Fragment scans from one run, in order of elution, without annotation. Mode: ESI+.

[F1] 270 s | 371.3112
[129.0529,100]
[111.0427,97]
[355.0652,33]
[101.0586,29]
[285.0057,26]
[147.0631,25]
[195.0332,13]
[361.9553,8]
[329.0799,5]
[268.2592,5]
[128.9513,5]
[295.0074,3]
[339.0379,3]
[122.9860,3]
[270.2895,3]
[206.9570,3]

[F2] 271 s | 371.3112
[259.1390,100]
[355.0731,58]
[241.0728,28]
[146.9861,22]
[128.9993,19]
[354.0931,6]
[353.1692,5]

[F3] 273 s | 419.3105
[275.0793,100]
[293.0835,63]
[127.1266,57]
[401.0829,17]
[85.1168,12]
[402.1137,11]
[148.9697,8]
[71.1031,7]
[274.0146,6]
[289.1706,5]
[286.9380,4]
[378.9413,4]
[221.2265,4]
[355.9913,4]
[289.9479,3]
[265.1142,3]
[167.0272,3]
[334.9953,3]

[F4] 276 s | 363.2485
[247.0425,100]
[345.1590,26]
[99.0733,24]
[265.1132,24]
[149.0624,23]
[305.1510,14]
[346.0801,9]
[331.2366,7]
[303.0906,5]
[348.7619,3]
[321.8154,3]
[167.0952,2]
[301.0089,2]
[355.2177,2]
[327.0930,2]

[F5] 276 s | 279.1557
[149.0214,100]
[237.0518,18]
[261.2186,17]
[243.2104,13]
[261.1781,12]
[109.0998,12]
[233.1486,11]

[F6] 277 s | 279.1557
[205.0021,100]
[261.1243,47]
[148.9929,27]
[167.0389,14]
[243.1764,11]
[237.8154,7]
[251.2016,5]
[219.0815,4]
[262.1035,4]
[225.0501,3]
[222.9899,3]
[221.0605,2]
[179.1526,2]
[147.1715,2]
[233.0695,2]

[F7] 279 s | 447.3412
[141.1060,100]
[289.1692,92]
[431.1474,64]
[307.0807,41]
[430.1163,39]
[85.0917,25]
[429.0908,17]
[389.1844,14]
[387.0492,12]
[149.1823,11]
[328.6733,9]
[362.9407,9]
[431.9618,7]
[99.0677,7]
[250.2693,6]
[385.1877,6]
[394.4497,6]
[402.2766,6]

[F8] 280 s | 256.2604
[158.9699,100]
[239.1155,97]
[238.1928,63]
[214.9790,16]
[215.9215,11]
[203.1216,7]
[130.9782,7]
[196.0763,7]
[197.1118,6]
[182.0948,5]
[141.1463,5]
[97.0774,5]
[224.2104,4]
[212.2035,3]
[130.0725,3]
[173.0880,3]
[198.1611,3]
[98.0418,2]

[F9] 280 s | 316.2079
[102.0900,100]
[316.2077,55]
[123.1152,35]
[128.1051,5]
[115.0374,5]
[144.0632,3]
[216.1202,3]
[184.1662,2]

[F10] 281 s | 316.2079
[102.1278,100]
[298.1238,40]
[299.1726,37]
[184.1972,24]
[123.1153,22]
[216.1332,13]
[255.2548,10]
[128.1513,10]
[258.1782,10]
[257.1907,8]
[117.1469,7]
[281.1557,7]
[275.0226,6]
[175.9892,5]
[230.1103,4]
[188.1484,4]
[144.0396,4]
[84.0576,4]

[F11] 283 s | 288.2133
[288.2130,100]
[229.1401,29]
[106.0849,14]
[227.1972,5]
[178.0683,5]
[127.1100,4]
[144.0999,2]
[177.0652,1]
[109.0997,1]
[270.1078,1]

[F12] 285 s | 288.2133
[229.0599,100]
[106.1093,38]
[270.1269,16]
[227.2456,13]
[85.0701,12]
[252.2126,9]
[271.1554,9]
[127.1193,6]
[88.0903,5]
[178.1369,3]
[202.9136,3]
[253.1779,2]
[211.0339,2]

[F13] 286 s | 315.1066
[297.1435,100]
[187.1069,71]
[298.2179,58]
[269.2264,29]
[255.1244,23]
[287.0755,20]
[283.1048,18]
[245.1201,12]
[259.2148,11]
[254.1709,11]
[252.1617,10]
[274.0141,8]
[84.0531,7]
[240.2677,7]
[195.1008,6]
[279.1085,6]
[256.9200,5]
[182.1477,5]

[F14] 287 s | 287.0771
[177.0439,100]
[269.0690,71]
[243.0509,16]
[270.2827,13]
[259.1534,10]
[255.0355,9]
[227.0364,9]
[219.2692,6]
[154.1418,4]
[218.0163,4]
[128.9605,3]
[225.0739,3]
[159.1926,3]
[223.0694,3]
[186.9431,3]
[245.2161,2]
[197.1928,2]
[203.0551,2]

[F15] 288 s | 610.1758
[355.0649,100]
[221.0810,31]
[285.0059,28]
[299.0573,18]
[149.0427,18]
[281.0472,16]
[239.0918,14]
[400.9789,12]
[415.0306,9]
[418.9887,6]
[344.9715,5]
[266.9947,4]
[167.0521,3]

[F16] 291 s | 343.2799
[326.9928,100]
[231.1743,55]
[240.2385,33]
[243.1017,30]
[325.3477,19]
[119.0651,12]
[254.9386,11]
[259.1162,7]
[101.0920,7]
[299.0337,6]
[283.0804,5]
[273.1207,5]
[181.0969,5]
[297.2862,4]
[285.1064,4]
[280.1833,4]
[213.1160,4]
[327.7957,3]

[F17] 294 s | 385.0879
[367.0458,100]
[368.1624,39]
[255.1777,35]
[324.9458,28]
[241.1391,23]
[376.3644,14]
[340.8726,11]
[349.0989,10]
[339.2327,10]
[327.2592,9]
[197.0793,9]
[259.2083,9]
[357.2867,8]
[253.1217,8]
[233.1942,8]
[285.3360,8]
[97.0809,7]
[273.1435,7]

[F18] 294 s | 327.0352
[327.0352,100]
[98.9830,24]
[174.9896,5]
[165.0286,4]
[133.0032,3]
[117.0086,3]
[233.0324,2]
[297.0249,2]
[280.8081,1]
[266.9812,1]
[230.9777,1]
[318.8516,1]
[212.9683,1]
[251.0428,1]
[153.0675,1]
[133.0844,1]
[164.9181,1]
[250.9947,1]

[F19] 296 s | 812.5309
[207.9830,100]
[627.6702,99]
[605.6400,92]
[725.5580,91]
[714.5845,79]
[790.7263,11]
[528.4889,8]
[798.3929,8]
[795.2646,7]
[750.9764,7]
[681.2566,6]
[686.1963,4]
[728.2195,4]
[645.6442,4]
[635.1343,4]
[796.3584,3]
[754.2986,3]
[794.4851,3]

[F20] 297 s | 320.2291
[250.0886,100]
[292.1176,39]
[179.0190,34]
[133.0401,15]
[114.0870,7]
[238.2238,5]
[303.1076,3]
[302.0989,3]

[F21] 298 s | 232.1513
[214.1770,100]
[173.0937,76]
[174.1252,74]
[170.1148,72]
[143.1045,56]
[107.0691,50]
[157.0988,37]
[194.1140,26]
[200.1038,21]
[193.0200,20]
[170.9950,20]
[109.0037,19]
[175.1081,15]
[158.0944,13]
[129.0668,12]
[142.0425,10]
[204.0756,9]
[144.0587,9]

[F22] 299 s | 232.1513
[107.0764,100]
[170.1572,24]
[215.1297,15]
[214.1416,14]
[173.9890,11]
[170.9471,3]
[197.2353,3]

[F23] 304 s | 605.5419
[605.5409,100]
[95.0843,60]
[109.0997,56]
[121.0994,35]
[97.0999,33]
[135.1151,30]
[265.2483,24]
[123.1152,20]
[111.1153,18]
[137.1307,17]
[247.2380,13]
[149.1303,12]
[267.2662,8]
[93.0691,8]
[107.0838,7]
[153.1249,6]
[163.1459,5]
[373.9703,5]

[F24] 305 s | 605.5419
[587.4513,100]
[588.4494,63]
[265.2131,45]
[487.1920,35]
[531.3213,30]
[541.8868,29]
[562.1796,27]
[560.3265,24]
[545.1779,24]
[547.4811,24]
[575.1586,22]
[484.7875,20]
[451.4699,18]
[545.8062,18]
[282.8377,18]
[357.7627,17]
[515.2690,17]
[334.0621,15]

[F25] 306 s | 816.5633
[631.6556,100]
[798.8740,19]
[630.8462,13]
[729.4205,12]
[767.8723,7]
[783.0366,6]
[790.2146,6]
[419.2301,5]
[746.2737,4]
[730.2125,4]
[773.0455,4]
[813.6239,3]
[503.1092,3]
[345.7736,2]
[723.9524,2]
[632.4414,2]
[801.6812,2]
[718.5898,2]

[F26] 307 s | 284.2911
[267.1123,100]
[266.2279,80]
[243.2066,10]
[249.2431,6]
[224.2215,5]
[178.1515,5]
[248.1928,5]
[240.2099,5]
[196.0609,5]
[223.0957,4]
[146.1646,4]
[252.0863,4]
[179.2112,3]
[209.2644,3]
[253.1025,3]
[239.2710,3]
[170.0950,3]
[256.3028,3]

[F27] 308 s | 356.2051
[356.2050,100]
[286.1277,66]
[250.1514,66]
[316.8538,15]
[267.9637,6]
[274.1271,4]
[326.8488,4]
[286.0073,3]
[127.0847,2]
[320.2297,2]
[152.1045,1]

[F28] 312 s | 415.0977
[397.1995,100]
[398.3760,36]
[392.9104,16]
[371.1188,12]
[354.7992,12]
[357.0703,11]
[333.0896,10]
[329.9106,9]
[317.1335,8]
[325.9254,8]
[296.2287,8]
[274.2613,7]
[302.0776,7]
[285.0489,7]
[243.2570,6]
[370.0250,6]
[380.9700,6]
[255.1061,6]

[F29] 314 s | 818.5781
[633.6971,100]
[731.4952,16]
[800.5491,16]
[733.6127,8]
[702.6636,7]
[796.4163,7]
[720.3871,6]
[752.6326,5]
[750.1317,5]
[678.3894,5]
[746.9620,5]
[713.5924,4]
[500.3391,4]
[574.4606,4]
[786.5135,4]
[714.3214,4]
[615.8630,4]
[792.6138,3]

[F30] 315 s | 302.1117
[285.0962,100]
[284.1689,86]
[267.2425,16]
[270.2252,13]
[242.1808,13]
[302.1139,13]
[165.0423,12]
[259.0273,12]
[223.2638,11]
[264.7256,11]
[260.0753,10]
[243.1541,9]
[257.1536,8]
[217.0188,7]
[239.0950,7]
[168.1011,7]
[287.0944,5]
[208.1201,5]

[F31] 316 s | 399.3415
[199.0701,100]
[111.0426,77]
[129.0530,70]
[101.0586,34]
[299.1568,34]
[255.1918,18]
[101.0948,8]
[143.0077,7]
[381.3113,6]
[147.0627,6]
[370.2690,5]
[347.9485,4]
[251.1616,4]
[94.9356,4]
[351.0313,4]
[369.2255,4]
[92.1089,3]

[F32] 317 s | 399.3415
[255.1087,100]
[299.0988,73]
[273.1514,25]
[129.0112,16]
[199.0879,13]
[381.2036,12]
[339.0540,4]
[382.2005,4]
[341.2069,3]
[340.0254,3]
[269.0354,3]
[111.1064,2]
[343.2185,2]
[297.8658,2]
[323.2727,2]
[315.0349,2]

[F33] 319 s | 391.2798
[279.1274,100]
[148.9779,89]
[113.0665,32]
[260.9682,29]
[166.9897,17]
[71.0841,8]
[373.1790,3]

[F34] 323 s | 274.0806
[159.0782,100]
[196.1093,41]
[131.0837,33]
[201.0434,14]
[98.9741,10]
[257.0526,10]
[144.0547,9]
[219.0542,9]
[131.0478,7]
[141.0681,6]
[117.0681,5]
[129.0676,4]
[251.9210,4]
[92.0939,3]
[105.0683,3]
[156.1974,3]
[145.1654,3]
[113.8529,3]

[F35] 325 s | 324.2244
[142.0956,100]
[254.1465,92]
[212.1728,79]
[186.0848,73]
[210.1571,57]
[324.2261,38]
[113.0695,32]
[195.1463,11]
[306.2499,11]
[256.1620,10]
[193.1309,10]
[130.0958,7]
[99.0792,7]
[264.9836,6]
[278.8108,5]
[170.0903,5]
[280.2344,5]
[168.0745,4]

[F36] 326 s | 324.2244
[254.1059,100]
[212.1059,59]
[256.1616,19]
[306.2514,17]
[210.1059,15]
[142.0810,6]
[186.0031,5]
[279.2084,4]
[280.2554,4]
[307.1691,3]

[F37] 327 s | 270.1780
[200.1000,100]
[229.9204,26]
[270.1778,17]
[171.0740,9]
[239.9158,7]
[156.0746,4]
[188.1003,3]
[238.1516,2]
[211.9095,2]

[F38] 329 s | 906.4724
[743.4440,100]
[725.3948,19]
[819.6384,13]
[429.0556,10]
[888.4786,10]
[874.1476,7]
[689.5319,6]
[671.4440,6]
[889.4396,6]
[635.3836,6]
[862.4650,6]
[844.4803,5]
[721.6111,5]
[281.0831,4]
[339.1423,4]
[471.1754,4]
[707.6182,4]
[777.2671,4]

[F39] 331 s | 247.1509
[229.1550,100]
[179.1152,69]
[177.0056,61]
[149.1299,60]
[162.9263,56]
[187.1086,45]
[189.1235,44]
[128.9514,42]
[203.0297,41]
[201.1601,37]
[135.1152,37]
[121.1002,36]
[136.0603,36]
[91.0528,35]
[177.1593,35]
[177.0867,33]
[206.9733,32]
[190.0258,32]

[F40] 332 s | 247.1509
[229.0311,100]
[130.9909,63]
[189.1429,46]
[113.1183,45]
[187.2080,15]
[116.9894,12]
[173.1862,12]
[175.1470,10]
[201.1428,10]
[185.0898,10]
[141.1667,10]
[145.0941,10]
[174.1551,9]
[149.1140,9]
[220.0566,8]
[219.1613,8]
[191.1961,8]
[163.2097,7]

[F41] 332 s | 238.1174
[156.1360,100]
[238.1169,20]
[98.0952,19]
[116.9664,13]
[180.0757,11]
[196.0363,6]
[117.9702,5]
[191.8764,3]
[156.0790,3]
[195.0336,3]
[229.9208,3]
[173.8664,2]

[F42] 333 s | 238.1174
[156.2049,100]
[220.1858,48]
[180.1260,17]
[221.1159,13]
[195.1838,9]
[210.1922,8]
[181.1975,7]
[196.9595,6]
[154.1002,5]
[156.8450,4]
[202.0516,3]
[153.1405,2]
[136.8975,2]
[206.1023,2]
[225.8443,2]

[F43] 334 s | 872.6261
[687.6588,100]
[785.6086,19]
[855.6125,12]
[854.6166,11]
[588.2067,9]
[774.5427,6]
[814.5839,4]
[850.4574,4]
[859.2932,3]
[789.2577,3]
[827.8468,3]
[741.4792,2]
[550.6089,2]
[863.9523,2]

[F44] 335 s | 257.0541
[159.0782,100]
[131.0838,23]
[257.0536,16]
[131.0476,8]
[144.0551,4]
[117.0684,3]
[141.0680,3]

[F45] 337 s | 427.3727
[111.0425,100]
[129.0528,72]
[101.0584,51]
[269.2056,5]
[147.0635,5]
[300.6966,2]
[206.2088,2]
[311.6630,2]
[322.2892,2]
[175.8447,2]
[178.8263,2]

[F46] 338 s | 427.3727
[269.1334,100]
[287.1761,21]
[128.9733,12]
[410.1383,5]
[111.0284,4]
[409.0769,3]
[141.1067,2]

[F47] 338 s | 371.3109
[129.0528,100]
[111.0426,90]
[355.0648,80]
[285.0055,59]
[268.2594,43]
[195.0330,41]
[101.0584,30]
[147.0632,23]
[361.9580,11]
[266.9952,8]
[310.9948,6]
[268.9446,5]
[106.9012,4]
[268.9735,4]
[244.9590,4]
[166.9621,3]
[139.9921,3]
[285.2415,3]

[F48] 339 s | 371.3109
[355.0071,100]
[259.1068,93]
[241.1442,24]
[128.9500,21]
[147.0034,19]
[313.1536,12]
[268.2503,9]
[353.1409,9]
[111.0601,4]
[329.0680,3]
[356.0737,2]
[311.0831,2]

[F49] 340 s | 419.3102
[275.0936,100]
[127.0814,52]
[293.0874,38]
[401.0620,23]
[148.9758,16]
[402.2028,12]
[361.2300,11]
[359.0639,9]
[384.1266,5]
[273.2488,4]
[383.3914,4]
[375.9779,3]
[166.9898,3]
[335.0990,3]
[375.1361,3]
[289.1488,3]
[300.3515,3]
[293.8069,3]

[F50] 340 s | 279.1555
[149.0215,100]
[201.0434,99]
[219.0534,60]
[95.0844,43]
[135.0785,38]
[133.0266,32]
[109.1000,31]
[261.0867,28]
[179.1156,28]
[105.0320,27]
[135.1157,24]
[149.0950,22]
[233.0940,21]
[107.0851,21]
[261.2173,21]
[121.1000,21]
[123.1155,21]
[123.0798,19]

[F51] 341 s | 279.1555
[205.0358,100]
[261.1413,89]
[148.9697,31]
[166.9843,29]
[243.1496,18]
[221.2300,12]
[235.1859,11]
[181.1978,7]
[251.1494,7]
[233.2089,6]
[175.0168,6]
[237.0567,5]
[135.1257,5]
[219.1412,5]
[141.1462,4]
[262.0919,4]
[247.1671,3]
[189.1177,3]

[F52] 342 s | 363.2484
[149.0211,100]
[307.0970,52]
[322.8484,26]
[128.9512,8]
[343.9742,8]
[279.6893,8]
[132.0027,7]
[150.1310,7]
[297.8187,7]
[344.3692,7]
[298.8642,6]
[298.8810,6]
[358.8740,6]

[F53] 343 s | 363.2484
[247.0329,100]
[345.0764,36]
[99.0654,32]
[148.9064,24]
[265.1741,9]
[346.1055,8]
[167.0451,3]
[321.2185,3]
[293.2131,3]
[165.0402,2]
[279.0315,2]
[335.1491,2]
[303.7441,2]

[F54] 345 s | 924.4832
[906.6022,100]
[905.9419,54]
[901.9619,45]
[690.7001,38]
[584.1472,35]
[893.2955,32]
[556.2092,28]
[839.5708,26]
[757.6399,26]
[860.6426,24]
[837.5566,23]
[640.3567,20]
[915.7147,20]
[866.5415,19]
[283.0820,19]
[472.2231,18]
[880.9635,18]
[880.2684,17]

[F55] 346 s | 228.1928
[211.0894,100]
[193.0842,77]
[175.1587,26]
[210.2023,16]
[169.1488,3]
[129.0832,3]
[151.1766,2]

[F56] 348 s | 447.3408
[289.1465,100]
[431.1617,92]
[429.1182,75]
[307.2094,63]
[141.1755,43]
[430.2542,37]
[389.2162,32]
[387.4142,20]
[343.0138,19]
[411.1738,16]
[313.2878,12]
[371.2154,11]
[273.0834,10]
[403.4932,9]
[149.0181,8]
[279.7428,8]
[167.0452,8]
[383.9798,8]

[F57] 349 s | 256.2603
[238.1790,100]
[239.1596,43]
[196.2095,21]
[215.0273,12]
[215.9053,11]
[174.1224,10]
[211.2655,10]
[159.1310,7]
[186.0786,7]
[214.0353,7]
[155.0037,6]
[153.0374,6]
[140.0927,6]
[184.1160,6]
[182.9807,6]
[98.1287,6]
[167.0622,6]
[182.0758,5]

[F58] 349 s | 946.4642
[721.3820,100]
[287.1061,53]
[345.1470,24]
[703.3757,22]
[643.3364,20]
[399.1559,13]
[371.1639,13]
[723.3941,12]
[663.3436,11]
[884.4676,9]
[739.3907,8]
[705.3817,7]
[417.1692,6]
[373.1407,5]
[637.3272,5]
[429.2060,4]
[399.2240,4]
[269.0912,4]

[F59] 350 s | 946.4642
[928.4692,100]
[783.4191,64]
[721.4401,32]
[868.4431,14]
[739.5636,12]
[884.5879,11]
[765.4583,10]
[929.5569,6]
[866.4858,5]
[784.4725,4]
[886.4950,4]
[910.4952,4]
[850.5128,3]
[785.5208,3]
[919.4457,2]
[767.5356,2]

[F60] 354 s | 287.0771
[177.0559,100]
[269.1620,59]
[171.1424,19]
[270.1352,12]
[227.0882,10]
[187.0418,7]
[213.1235,6]
[270.9853,6]
[161.0240,6]
[222.9868,4]
[225.0291,4]
[175.0834,3]
[157.1803,3]
[251.1988,3]
[189.0491,2]
[217.1295,2]
[259.2139,2]

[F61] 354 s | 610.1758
[355.0651,100]
[285.0056,32]
[221.0809,29]
[299.0577,18]
[149.0427,18]
[281.0469,16]
[400.9793,13]
[239.0912,13]
[415.0309,10]
[266.9951,5]
[418.9893,5]
[344.9713,4]
[167.0528,3]
[225.0399,3]

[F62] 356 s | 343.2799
[240.1963,100]
[231.1240,99]
[243.1003,94]
[325.1614,69]
[119.0611,42]
[273.0854,33]
[285.1868,27]
[326.2849,25]
[301.1538,25]
[283.1701,16]
[299.1904,15]
[315.2546,14]
[311.1208,13]
[327.1884,11]
[143.0814,9]
[113.0657,9]
[279.9613,9]
[265.1327,8]

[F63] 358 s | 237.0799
[116.9664,100]
[195.0332,52]
[134.9767,10]
[219.0772,3]
[227.9217,3]
[191.0825,3]
[152.9868,3]
[105.0321,2]

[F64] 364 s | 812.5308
[605.5974,100]
[207.9299,98]
[627.5999,84]
[725.5889,79]
[714.6876,47]
[645.6267,7]
[804.5345,5]
[454.1421,5]
[356.3261,4]
[794.6654,3]
[795.4612,3]
[549.6736,3]
[781.3694,3]
[528.4446,3]
[742.1315,2]
[726.4052,2]
[724.4711,2]
[727.8622,2]

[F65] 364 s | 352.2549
[282.1776,100]
[200.1001,60]
[352.2586,10]
[250.1516,10]
[195.1464,9]
[168.0745,8]
[116.0692,6]
[206.1624,5]
[230.1103,4]
[212.0998,4]
[152.1048,3]
[171.0740,3]
[188.1004,3]
[156.0747,2]

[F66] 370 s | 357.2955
[316.8536,100]
[115.0374,58]
[267.9639,31]
[244.0565,27]
[326.8490,23]
[287.0031,21]
[243.0533,14]
[227.9224,13]
[317.8575,5]
[298.8430,5]
[286.0067,4]
[357.2915,4]
[285.0062,4]
[288.0028,4]
[105.0319,3]
[99.0428,3]
[133.1664,3]
[268.9832,3]

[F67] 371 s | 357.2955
[245.0921,100]
[114.9667,27]
[132.9278,22]
[339.0935,15]
[227.1341,13]
[244.0358,9]
[340.1477,5]
[113.0813,5]
[297.0691,4]
[301.2227,2]
[269.0501,2]
[243.1479,2]

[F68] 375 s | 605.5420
[95.0844,100]
[109.0999,76]
[121.0997,47]
[97.1000,45]
[135.1150,39]
[123.1152,27]
[93.0687,18]
[111.1155,17]
[107.0843,17]
[149.1304,16]
[265.2494,10]
[137.1306,10]
[605.5427,10]
[247.2391,9]
[151.1465,7]
[153.1249,6]
[163.1466,6]
[165.1611,5]

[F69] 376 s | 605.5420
[605.5507,100]
[547.2836,24]
[265.2733,19]
[587.3609,16]
[570.3314,14]
[588.3111,14]
[561.3135,10]
[321.2316,9]
[545.0168,8]
[267.2369,7]
[519.7175,6]
[547.9182,5]
[521.0005,5]
[550.2296,5]
[569.3389,5]
[543.0615,4]
[486.2514,4]
[364.6661,4]

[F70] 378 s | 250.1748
[232.0714,100]
[233.1309,42]
[208.0136,29]
[192.0066,22]
[123.1027,20]
[222.2392,14]
[234.1698,13]
[223.0927,13]
[209.7929,12]
[166.1436,12]
[206.1946,12]
[214.9686,11]
[204.1060,11]
[188.1612,8]
[149.8200,8]
[147.1837,8]
[218.2353,7]
[205.1966,7]

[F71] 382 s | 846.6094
[661.7114,100]
[759.5366,21]
[564.2799,20]
[828.6401,10]
[562.3104,8]
[605.7294,7]
[748.7018,6]
[639.7208,5]
[659.4960,4]
[788.4774,4]
[606.8499,3]
[475.3747,3]
[698.7031,3]
[662.5285,2]
[660.6135,2]
[417.1228,2]
[623.4995,2]

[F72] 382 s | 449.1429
[393.0808,100]
[337.0187,71]
[260.9885,29]
[449.1422,20]
[147.1146,6]
[409.7791,2]

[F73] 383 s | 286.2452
[177.0650,100]
[97.0038,6]
[111.0192,3]
[152.1052,3]
[135.0188,3]
[99.0791,2]

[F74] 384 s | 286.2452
[269.1546,100]
[268.1087,40]
[254.1352,19]
[241.2198,15]
[240.1986,13]
[177.0151,11]
[242.1793,4]
[237.7263,4]
[159.1956,4]
[174.1414,4]
[251.1492,4]
[156.1989,3]
[270.0451,3]
[250.1183,3]
[188.1212,3]
[186.9384,3]
[230.2849,3]
[229.1909,2]

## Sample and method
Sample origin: Homo sapiens
MS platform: LTQ Orbitrap Velos
Study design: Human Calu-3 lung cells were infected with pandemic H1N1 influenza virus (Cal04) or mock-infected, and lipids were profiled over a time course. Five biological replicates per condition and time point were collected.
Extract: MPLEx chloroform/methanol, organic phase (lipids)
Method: lipidomics LC-MS/MS, positive mode, C18 column, LTQ Orbitrap Velos
Material: cultured lung cells, lipid extract
Treatment: mock infection
Strain: Calu-3
Time: 24 h
Project: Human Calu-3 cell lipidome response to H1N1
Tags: omics, lipidomics, H7N9
